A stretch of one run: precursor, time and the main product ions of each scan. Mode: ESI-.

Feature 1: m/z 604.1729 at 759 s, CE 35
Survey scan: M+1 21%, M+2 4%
202.0475 <54>  262.0170 <1000>

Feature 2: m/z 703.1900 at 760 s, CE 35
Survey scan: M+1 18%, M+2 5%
341.1023 <29>  383.2492 <24>  442.9789 <40>
443.9233 <21>  503.0598 <42>  541.3270 <28>
665.3160 <1000>  666.2607 <814>  667.3912 <251>

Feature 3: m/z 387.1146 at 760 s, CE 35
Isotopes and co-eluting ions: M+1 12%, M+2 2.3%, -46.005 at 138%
341.1841 <1000>

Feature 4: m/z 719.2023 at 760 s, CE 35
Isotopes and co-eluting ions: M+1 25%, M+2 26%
343.2289 <194>  378.2163 <1000>  379.1312 <601>
458.0827 <289>  685.1655 <387>

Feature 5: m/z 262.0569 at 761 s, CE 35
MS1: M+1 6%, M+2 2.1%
95.9894 <117>  127.9984 <94>  139.9523 <32>
141.9701 <1000>  154.1035 <24>  156.0693 <38>
158.0293 <690>  171.9224 <189>  200.0766 <104>
202.0312 <678>  218.0474 <202>  218.9228 <114>
244.0749 <165>

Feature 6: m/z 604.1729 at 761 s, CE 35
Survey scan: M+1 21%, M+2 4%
202.0458 <38>  262.0432 <1000>  442.2162 <32>

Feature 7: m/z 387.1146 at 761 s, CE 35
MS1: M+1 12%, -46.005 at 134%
341.2014 <1000>  351.1254 <24>

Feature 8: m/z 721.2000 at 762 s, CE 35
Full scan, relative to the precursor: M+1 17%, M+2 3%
341.0483 <82>  377.0635 <183>  378.0966 <250>
379.0387 <811>  397.0696 <106>  437.0721 <251>
439.1378 <270>  458.2610 <404>  469.7802 <146>
476.9657 <420>  547.2888 <271>  553.6938 <170>
559.0153 <274>  589.2089 <146>  624.9773 <99>
659.9044 <264>  661.0349 <523>  674.1870 <90>
675.5938 <130>  683.9053 <155>  685.0384 <1000>
702.9089 <210>

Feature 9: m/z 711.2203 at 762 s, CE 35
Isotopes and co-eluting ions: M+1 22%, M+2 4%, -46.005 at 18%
362.1684 <48>  365.9734 <53>  368.0316 <119>
368.9508 <68>  454.9777 <64>  458.6644 <59>
463.2211 <45>  466.1341 <36>  494.9761 <69>
504.5366 <37>  549.0582 <56>  554.7863 <89>
563.4244 <45>  575.2759 <58>  613.1344 <66>
621.1296 <102>  637.0085 <84>  664.7784 <118>
665.4362 <1000>  673.3036 <75>  675.0955 <159>
683.2476 <50>

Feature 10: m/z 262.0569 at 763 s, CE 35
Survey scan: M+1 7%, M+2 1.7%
95.9669 <148>  127.9345 <71>  137.9208 <49>
140.0281 <31>  141.9878 <1000>  156.0232 <27>
158.0159 <632>  172.0428 <159>  182.0236 <26>
199.9988 <97>  201.1468 <36>  202.1031 <619>
217.9848 <164>  219.0443 <47>  244.0744 <188>

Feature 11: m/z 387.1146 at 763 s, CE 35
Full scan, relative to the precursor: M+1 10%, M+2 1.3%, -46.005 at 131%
341.1559 <1000>

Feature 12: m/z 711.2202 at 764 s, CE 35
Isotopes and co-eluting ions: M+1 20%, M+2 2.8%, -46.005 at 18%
206.9706 <57>  223.1669 <23>  364.1530 <59>
366.7828 <31>  368.0874 <33>  369.1505 <96>
398.2137 <44>  440.8839 <26>  442.3937 <50>
457.2849 <98>  458.2455 <133>  537.8642 <43>
554.5992 <38>  579.1578 <29>  607.2254 <26>
612.2421 <41>  613.2519 <63>  650.6633 <95>
651.5247 <27>  665.3849 <1000>  673.3832 <27>
692.3555 <38>

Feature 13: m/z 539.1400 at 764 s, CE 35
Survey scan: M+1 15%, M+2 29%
377.1182 <105>  503.2141 <1000>

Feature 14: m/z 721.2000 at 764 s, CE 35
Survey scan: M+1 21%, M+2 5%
343.1695 <59>  362.3134 <88>  377.2137 <48>
378.2549 <172>  379.1726 <1000>  398.1838 <62>
439.0355 <46>  473.9395 <130>  529.1804 <75>
558.9877 <53>  583.8080 <35>  593.4880 <48>
605.2232 <119>  624.9313 <55>  630.9392 <164>
634.4237 <89>  647.5197 <139>  661.0907 <62>
677.0457 <45>  683.0257 <107>  684.6784 <541>
701.2348 <35>

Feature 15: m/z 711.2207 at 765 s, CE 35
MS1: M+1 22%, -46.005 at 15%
245.1474 <55>  294.1235 <36>  304.1235 <25>
366.2397 <37>  368.1050 <108>  369.1340 <87>
448.0123 <97>  463.3687 <29>  529.2134 <24>
538.1419 <25>  650.9780 <42>  665.3571 <1000>
690.3712 <89>  693.0606 <59>

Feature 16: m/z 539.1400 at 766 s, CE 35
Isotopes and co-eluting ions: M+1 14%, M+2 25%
341.0811 <23>  377.2344 <109>  503.1944 <1000>

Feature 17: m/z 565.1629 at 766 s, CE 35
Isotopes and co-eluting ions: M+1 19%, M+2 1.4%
204.9475 <37>  211.0418 <28>  220.9706 <21>
223.0373 <1000>  262.0983 <27>  323.0776 <724>
385.1879 <28>  403.1821 <27>  518.8786 <22>
528.8825 <21>

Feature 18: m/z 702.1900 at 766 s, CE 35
442.9565 <25>  503.0987 <23>  539.2135 <33>
665.2821 <1000>  666.3310 <191>

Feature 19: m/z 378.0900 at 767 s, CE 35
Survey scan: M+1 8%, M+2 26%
214.9725 <120>  216.0436 <45>  341.1784 <805>
342.1272 <1000>

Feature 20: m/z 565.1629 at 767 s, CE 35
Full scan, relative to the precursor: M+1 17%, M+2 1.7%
205.0619 <57>  223.0816 <1000>  323.1144 <667>
385.2928 <36>  403.0770 <38>

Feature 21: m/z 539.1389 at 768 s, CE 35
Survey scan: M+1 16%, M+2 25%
341.1180 <29>  377.2507 <107>  503.2396 <1000>

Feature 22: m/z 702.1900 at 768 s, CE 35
442.9977 <24>  503.1005 <30>  539.2570 <35>
665.2930 <1000>  666.2104 <152>

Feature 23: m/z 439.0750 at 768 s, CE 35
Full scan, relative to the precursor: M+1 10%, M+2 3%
137.8967 <45>  157.0460 <175>  191.0244 <144>
240.9883 <372>  245.1672 <247>  258.9460 <1000>
262.2265 <240>  277.0098 <53>  286.2926 <146>
304.2809 <115>  310.0616 <109>  320.1646 <98>
324.3346 <49>  329.1526 <62>  341.2615 <467>
343.1448 <53>  379.6637 <115>  393.0930 <184>
401.7473 <86>  409.1744 <70>  420.0625 <279>
421.1552 <891>

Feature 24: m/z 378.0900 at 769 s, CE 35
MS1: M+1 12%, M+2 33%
215.0424 <126>  216.1182 <24>  341.1829 <1000>
342.1404 <532>

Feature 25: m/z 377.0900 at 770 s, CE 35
215.0728 <98>  341.1642 <1000>

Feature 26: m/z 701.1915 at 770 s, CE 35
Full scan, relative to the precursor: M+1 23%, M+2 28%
443.0399 <28>  503.0646 <29>  539.2574 <36>
665.2481 <1000>

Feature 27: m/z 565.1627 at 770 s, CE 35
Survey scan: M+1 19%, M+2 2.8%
205.0344 <42>  223.0148 <1000>  252.8252 <30>
323.1315 <751>  385.0990 <33>  403.0665 <26>
529.0963 <36>  546.9624 <59>

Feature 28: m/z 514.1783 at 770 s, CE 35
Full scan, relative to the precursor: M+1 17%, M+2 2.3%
172.0921 <1000>  341.2338 <107>  377.1974 <79>

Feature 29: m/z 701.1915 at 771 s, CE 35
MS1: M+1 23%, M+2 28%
443.0233 <22>  503.0788 <25>  539.2276 <34>
665.2993 <1000>  666.2656 <159>

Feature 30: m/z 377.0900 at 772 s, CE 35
215.0756 <89>  341.1354 <1000>

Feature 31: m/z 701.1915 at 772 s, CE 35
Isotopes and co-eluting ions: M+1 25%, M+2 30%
383.1513 <22>  443.0444 <21>  539.2899 <28>
665.2768 <1000>

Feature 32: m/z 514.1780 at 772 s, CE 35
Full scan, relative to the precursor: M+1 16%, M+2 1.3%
172.0150 <1000>  341.2088 <91>  377.1392 <54>

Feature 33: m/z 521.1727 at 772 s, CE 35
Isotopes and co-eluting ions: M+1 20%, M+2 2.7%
178.9627 <1000>  485.1314 <25>

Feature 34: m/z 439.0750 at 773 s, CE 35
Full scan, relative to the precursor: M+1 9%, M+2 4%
151.0783 <106>  179.0217 <105>  209.0992 <94>
259.1873 <432>  268.1039 <201>  271.8488 <118>
275.0611 <78>  276.9313 <212>  286.2267 <866>
309.3356 <165>  311.1497 <220>  318.2793 <108>
320.2627 <120>  322.1678 <106>  333.0590 <116>
335.1342 <73>  341.1880 <329>  352.3006 <87>
377.9814 <162>  394.3135 <74>  420.1876 <539>
421.0980 <1000>

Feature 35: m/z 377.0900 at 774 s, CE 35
215.0687 <76>  341.1449 <1000>

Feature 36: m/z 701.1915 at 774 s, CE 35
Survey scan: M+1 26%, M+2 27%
383.3436 <20>  443.0518 <26>  503.0595 <24>
539.1707 <31>  665.2919 <1000>

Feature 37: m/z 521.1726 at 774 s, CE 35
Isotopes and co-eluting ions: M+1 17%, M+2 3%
179.0710 <1000>

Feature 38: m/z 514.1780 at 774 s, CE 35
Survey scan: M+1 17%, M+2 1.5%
171.9969 <1000>  341.1343 <62>  377.2610 <36>

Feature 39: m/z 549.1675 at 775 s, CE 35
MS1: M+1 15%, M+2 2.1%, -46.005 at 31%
207.1057 <20>  503.2849 <1000>

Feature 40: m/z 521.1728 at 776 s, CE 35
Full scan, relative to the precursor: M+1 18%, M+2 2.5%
161.0467 <20>  178.9823 <1000>

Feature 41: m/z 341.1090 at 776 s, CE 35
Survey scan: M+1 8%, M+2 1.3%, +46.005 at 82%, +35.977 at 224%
100.9395 <65>  112.8963 <195>  118.9742 <204>
130.9637 <82>  143.0065 <205>  148.9167 <51>
161.0163 <230>  178.8934 <1000>  281.0640 <44>

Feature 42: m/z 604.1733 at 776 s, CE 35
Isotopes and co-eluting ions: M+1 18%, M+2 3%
202.0383 <55>  261.0695 <614>  262.0291 <1000>
442.1672 <41>  568.2061 <61>  585.8995 <25>

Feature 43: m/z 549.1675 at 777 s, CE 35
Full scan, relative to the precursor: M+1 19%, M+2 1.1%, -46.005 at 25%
206.9857 <33>  503.3514 <1000>

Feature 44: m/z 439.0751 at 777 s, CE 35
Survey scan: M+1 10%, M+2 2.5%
150.9639 <68>  181.1133 <163>  236.8911 <77>
259.0316 <502>  268.2775 <187>  269.1531 <95>
277.0929 <130>  286.2218 <858>  309.0808 <197>
310.0699 <141>  341.2548 <562>  362.4265 <70>
365.0391 <74>  377.9673 <192>  379.1769 <116>
393.2488 <268>  394.9022 <398>  400.8535 <102>
403.2634 <147>  408.7841 <182>  420.3904 <678>
421.2449 <1000>

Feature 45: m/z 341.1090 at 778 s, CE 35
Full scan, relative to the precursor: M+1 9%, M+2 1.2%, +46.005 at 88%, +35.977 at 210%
100.9760 <69>  112.9620 <193>  118.9874 <161>
130.9173 <95>  143.0128 <172>  148.9115 <36>
160.9975 <225>  178.9797 <1000>  281.0061 <22>

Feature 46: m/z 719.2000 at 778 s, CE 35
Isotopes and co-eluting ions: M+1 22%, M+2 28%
311.1863 <35>  341.2769 <95>  375.1805 <62>
376.1283 <87>  377.2212 <1000>  437.0432 <175>
456.9919 <98>  496.1787 <304>  496.9927 <100>
503.0435 <66>  538.9346 <116>  544.9867 <35>
557.1332 <48>  582.8842 <53>  610.2203 <36>
623.0426 <70>  656.4729 <76>  672.1316 <168>
673.0144 <157>  681.0851 <121>  683.0882 <99>
701.3771 <49>

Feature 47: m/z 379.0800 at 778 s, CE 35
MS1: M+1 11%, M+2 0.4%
215.1029 <23>  216.0937 <24>  217.0827 <83>
341.1629 <1000>  342.1595 <386>  343.1802 <107>

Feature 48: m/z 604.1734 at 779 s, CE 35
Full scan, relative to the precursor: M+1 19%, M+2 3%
202.0073 <65>  260.9923 <503>  262.0171 <1000>
424.1437 <24>  442.0681 <59>  558.1569 <20>
567.4749 <32>  568.1273 <138>  585.0712 <20>

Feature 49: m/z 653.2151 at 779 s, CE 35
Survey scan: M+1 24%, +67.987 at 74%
311.1548 <1000>

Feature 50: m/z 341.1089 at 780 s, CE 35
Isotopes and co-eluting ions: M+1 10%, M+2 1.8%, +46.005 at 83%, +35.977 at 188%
100.9586 <64>  112.9869 <220>  118.8687 <160>
131.0052 <85>  143.0258 <200>  148.9917 <32>
160.9116 <197>  178.9353 <1000>

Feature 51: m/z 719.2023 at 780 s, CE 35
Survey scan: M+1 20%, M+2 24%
257.1231 <85>  274.7578 <202>  319.1343 <234>
377.2220 <1000>  400.0317 <53>  437.1503 <352>
497.1831 <721>  503.0460 <157>  538.4533 <169>
556.6849 <721>  573.8831 <183>  611.2031 <98>
673.4816 <293>  680.5521 <98>  682.9945 <211>

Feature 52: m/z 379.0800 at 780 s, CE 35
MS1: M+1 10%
217.0849 <99>  341.1431 <1000>  342.1500 <290>
343.1985 <98>

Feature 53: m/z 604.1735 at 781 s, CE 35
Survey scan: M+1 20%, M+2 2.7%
201.9669 <28>  218.0217 <39>  261.0255 <344>
262.0208 <1000>  343.9325 <22>  442.1547 <32>
558.0240 <41>  567.5230 <91>  568.1675 <225>
585.9985 <27>

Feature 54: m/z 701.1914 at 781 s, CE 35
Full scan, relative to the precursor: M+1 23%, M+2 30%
341.0729 <21>  383.2682 <22>  442.9555 <32>
485.1764 <22>  503.0656 <29>  540.2722 <21>
541.2590 <34>  665.3311 <1000>  666.2823 <841>
667.2704 <253>

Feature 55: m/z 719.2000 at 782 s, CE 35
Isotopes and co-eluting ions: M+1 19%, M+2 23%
341.2361 <151>  356.3878 <63>  376.4034 <181>
377.2553 <745>  405.9855 <220>  415.1266 <56>
436.1146 <97>  437.1385 <352>  452.0079 <58>
496.1215 <1000>  497.1905 <312>  501.9252 <49>
522.3214 <60>  539.2395 <246>  545.1601 <105>
557.2535 <173>  569.0155 <200>  672.1105 <334>
673.1262 <187>  679.8475 <59>  680.8609 <91>
682.9966 <178>

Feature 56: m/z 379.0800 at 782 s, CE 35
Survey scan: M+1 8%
217.0775 <96>  341.1638 <1000>  342.1626 <264>
343.1596 <95>

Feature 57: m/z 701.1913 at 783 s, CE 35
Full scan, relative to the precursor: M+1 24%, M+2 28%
341.0858 <35>  442.9716 <24>  485.2725 <24>
503.0649 <36>  541.1728 <53>  665.2513 <1000>
666.2744 <597>  667.3674 <251>

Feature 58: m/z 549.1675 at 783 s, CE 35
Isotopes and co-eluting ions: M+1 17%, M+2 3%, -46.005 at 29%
207.0858 <24>  503.1857 <1000>

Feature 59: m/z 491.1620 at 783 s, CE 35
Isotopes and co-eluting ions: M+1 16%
149.0289 <1000>  472.9920 <57>

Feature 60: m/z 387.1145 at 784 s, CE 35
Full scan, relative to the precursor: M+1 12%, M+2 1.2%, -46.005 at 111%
341.1420 <1000>

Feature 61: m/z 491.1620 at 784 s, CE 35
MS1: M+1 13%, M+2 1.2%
148.9428 <1000>  455.1462 <52>  473.1348 <29>

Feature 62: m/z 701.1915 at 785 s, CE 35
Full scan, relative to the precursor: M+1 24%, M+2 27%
341.0490 <29>  383.3184 <27>  442.9621 <28>
485.2358 <20>  503.0487 <27>  540.2093 <20>
541.2166 <33>  665.3181 <1000>  666.2708 <735>
667.2766 <224>

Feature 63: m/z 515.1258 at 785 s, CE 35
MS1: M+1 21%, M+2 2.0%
153.9079 <57>  172.1390 <965>  173.0088 <1000>
233.1412 <205>  262.9296 <26>  265.8676 <78>
266.8770 <24>  313.9319 <21>  335.2753 <26>
341.2433 <113>  342.1121 <29>  343.1920 <28>
344.0029 <26>  353.0435 <79>  365.3065 <69>
377.1655 <57>  416.9794 <80>  431.1050 <92>
479.0144 <124>  481.4888 <23>  496.1915 <39>
497.1478 <172>

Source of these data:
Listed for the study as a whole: food metagenome, blank sample
Instrument: LTQ-FT (Thermo Fisher Scientific)
Sample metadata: organism: food metagenome; food: Tofu
Data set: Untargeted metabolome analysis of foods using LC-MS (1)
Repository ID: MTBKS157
